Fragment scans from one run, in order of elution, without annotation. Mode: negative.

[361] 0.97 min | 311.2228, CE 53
79.9576 = 43%
119.0515 = 70%
133.0671 = 7%
183.0128 = 100%
197.0286 = 13%
249.2227 = 9%
311.2217 = 27%

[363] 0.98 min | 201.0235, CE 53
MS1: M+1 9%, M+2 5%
81.9535 = 37%
81.9622 = 5%
106.0435 = 33%
108.0229 = 4%
121.0671 = 100%
123.0731 = 9%

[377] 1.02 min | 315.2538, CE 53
79.9579 = 56%
90.0143 = 39%
112.0246 = 39%
147.0830 = 40%
248.2608 = 53%
283.1117 = 78%
313.2373 = 52%
315.2535 = 100%

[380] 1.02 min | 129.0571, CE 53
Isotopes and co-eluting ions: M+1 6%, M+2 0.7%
84.9437 = 9%
85.0301 = 7%
129.0572 = 100%

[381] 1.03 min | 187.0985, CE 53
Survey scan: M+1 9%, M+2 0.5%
57.0343 = 4%
79.9576 = 18%
97.0668 = 12%
107.0515 = 70%
123.0828 = 7%
125.0985 = 100%
187.0984 = 77%

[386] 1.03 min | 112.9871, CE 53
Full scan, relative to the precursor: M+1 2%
68.9958 = 100%

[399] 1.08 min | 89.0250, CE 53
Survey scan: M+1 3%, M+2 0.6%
71.0140 = 3%
87.0091 = 1%
89.0251 = 100%

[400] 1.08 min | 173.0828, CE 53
79.9577 = 13%
93.0354 = 100%

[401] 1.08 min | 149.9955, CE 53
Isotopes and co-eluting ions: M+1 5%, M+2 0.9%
51.3183 = 11%
87.4219 = 12%
106.0059 = 85%
114.9497 = 13%
134.4829 = 13%
149.9957 = 100%

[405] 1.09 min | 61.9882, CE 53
61.9883 = 100%

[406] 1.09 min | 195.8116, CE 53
66.4542 = 5%
78.2979 = 7%
160.8435 = 100%
169.5407 = 6%
183.4475 = 7%
195.8120 = 22%

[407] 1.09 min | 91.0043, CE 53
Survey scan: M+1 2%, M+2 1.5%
55.2944 = 99%
59.7898 = 100%

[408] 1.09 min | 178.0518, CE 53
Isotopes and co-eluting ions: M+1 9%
51.9907 = 22%
56.9965 = 32%
134.0623 = 100%
178.0521 = 78%

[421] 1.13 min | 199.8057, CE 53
66.0400 = 38%
89.0950 = 46%
91.9733 = 100%
163.8799 = 50%

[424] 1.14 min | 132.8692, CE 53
54.7694 = 11%
62.2106 = 11%
70.9541 = 11%
106.1667 = 13%
129.8760 = 13%
132.8694 = 100%

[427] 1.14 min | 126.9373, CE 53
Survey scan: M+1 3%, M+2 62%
52.1418 = 62%
52.5011 = 64%
61.9639 = 65%
65.3547 = 76%
74.0177 = 71%
82.9464 = 100%
98.5553 = 67%
102.6029 = 77%

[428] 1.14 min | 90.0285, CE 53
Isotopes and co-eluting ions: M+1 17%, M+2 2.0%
55.3480 = 25%
56.9278 = 24%
85.6979 = 30%
90.0285 = 100%

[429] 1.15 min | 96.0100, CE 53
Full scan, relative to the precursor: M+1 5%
50.0033 = 41%
52.3487 = 8%
59.1999 = 7%
68.0142 = 100%
71.2111 = 10%
77.4109 = 9%
96.0099 = 38%

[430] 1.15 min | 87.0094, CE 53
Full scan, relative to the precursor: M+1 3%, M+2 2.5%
51.8825 = 100%
58.2035 = 91%
59.8109 = 90%
64.6164 = 95%
67.3669 = 96%

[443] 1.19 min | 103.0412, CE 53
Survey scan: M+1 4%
56.4714 = 18%
56.7048 = 19%
57.4519 = 17%
58.1573 = 18%
59.0136 = 100%
63.3189 = 18%
64.0483 = 21%
65.7367 = 19%
68.2620 = 19%
73.0446 = 24%
92.6159 = 26%

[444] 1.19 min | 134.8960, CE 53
60.8175 = 12%
68.2524 = 12%
86.2182 = 12%
99.9267 = 34%
127.2955 = 14%
134.8959 = 100%

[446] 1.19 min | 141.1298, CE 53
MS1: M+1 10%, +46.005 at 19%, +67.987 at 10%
58.9168 = 31%
85.0664 = 93%
91.9756 = 42%
108.9017 = 35%
113.0987 = 100%
141.1292 = 66%

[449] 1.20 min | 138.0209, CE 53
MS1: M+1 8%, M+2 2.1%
67.9325 = 15%
87.0696 = 16%
91.9767 = 21%
108.0231 = 77%
112.0759 = 16%
138.0208 = 100%

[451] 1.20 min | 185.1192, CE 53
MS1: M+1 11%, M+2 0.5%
59.0136 = 54%
75.0205 = 43%
80.0452 = 37%
86.0694 = 54%
91.9752 = 44%
142.1331 = 100%
182.7785 = 42%

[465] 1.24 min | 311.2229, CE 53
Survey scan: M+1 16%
74.0879 = 81%
85.5222 = 99%
111.5232 = 100%
118.5605 = 100%

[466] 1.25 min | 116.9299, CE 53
55.9613 = 13%
73.0297 = 17%
99.9268 = 100%
116.9299 = 83%

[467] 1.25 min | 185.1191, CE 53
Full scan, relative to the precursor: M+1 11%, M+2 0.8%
59.0137 = 100%
78.9528 = 6%
97.1173 = 6%
143.0514 = 9%

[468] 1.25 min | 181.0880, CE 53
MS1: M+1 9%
69.0346 = 7%
137.0983 = 100%
181.0886 = 22%

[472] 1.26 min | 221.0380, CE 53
51.6217 = 49%
57.6382 = 54%
68.9852 = 52%
73.3695 = 55%
91.9736 = 100%
105.9619 = 61%
110.6139 = 58%
139.6043 = 61%
179.3270 = 59%
180.5244 = 62%

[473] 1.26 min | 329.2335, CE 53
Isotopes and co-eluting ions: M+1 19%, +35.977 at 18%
62.0505 = 7%
91.9725 = 13%
91.9775 = 13%
99.0824 = 10%
198.1782 = 12%
199.1347 = 14%
329.2338 = 100%

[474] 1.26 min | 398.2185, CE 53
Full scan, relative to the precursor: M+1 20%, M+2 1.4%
61.9882 = 87%
65.9064 = 54%
67.0492 = 55%
73.9446 = 49%
91.9762 = 100%
115.0950 = 56%
382.0334 = 69%

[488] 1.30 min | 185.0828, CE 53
82.9346 = 75%
91.9745 = 100%
110.9648 = 94%
114.9454 = 82%

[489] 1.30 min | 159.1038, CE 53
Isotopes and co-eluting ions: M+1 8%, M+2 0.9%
50.4333 = 14%
59.0138 = 100%
64.4131 = 18%
91.9761 = 20%
96.9451 = 23%

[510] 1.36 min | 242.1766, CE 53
63.2455 = 74%
85.3740 = 72%
98.1879 = 75%
126.0015 = 85%
132.6822 = 82%
151.1592 = 100%
177.6826 = 91%
221.5488 = 97%
236.1911 = 91%

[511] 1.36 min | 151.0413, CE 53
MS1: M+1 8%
107.0516 = 100%
151.0408 = 17%

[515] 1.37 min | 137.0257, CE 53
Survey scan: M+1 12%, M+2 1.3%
65.0396 = 8%
93.0354 = 100%
137.0258 = 16%

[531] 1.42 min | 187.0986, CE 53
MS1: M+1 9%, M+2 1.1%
91.9765 = 8%
97.0665 = 11%
125.0985 = 100%
148.8088 = 6%
156.9663 = 5%
187.0984 = 63%

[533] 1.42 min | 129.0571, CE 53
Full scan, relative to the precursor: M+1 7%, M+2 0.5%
66.5923 = 5%
86.6651 = 6%
96.1107 = 6%
129.0571 = 100%

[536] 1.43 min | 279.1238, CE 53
79.9576 = 35%
95.9530 = 15%
96.9609 = 100%
191.1450 = 35%
235.1344 = 11%
279.1240 = 17%

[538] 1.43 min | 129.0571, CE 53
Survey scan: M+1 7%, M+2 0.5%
65.0955 = 98%
105.2147 = 100%

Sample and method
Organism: Rattus norvegicus
Mass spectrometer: Thermo Q Exactive Orbitrap
Study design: Untargeted serum metabolomics of rats tested the effect of chronic social isolation, a depression model, and of chronic fluoxetine treatment. Group-housed control and isolated rats received fluoxetine or saline vehicle for 3 weeks.
Time: 3 weeks treatment
Health: control (group housed)
Material: serum
Treatment: vehicle (saline)
This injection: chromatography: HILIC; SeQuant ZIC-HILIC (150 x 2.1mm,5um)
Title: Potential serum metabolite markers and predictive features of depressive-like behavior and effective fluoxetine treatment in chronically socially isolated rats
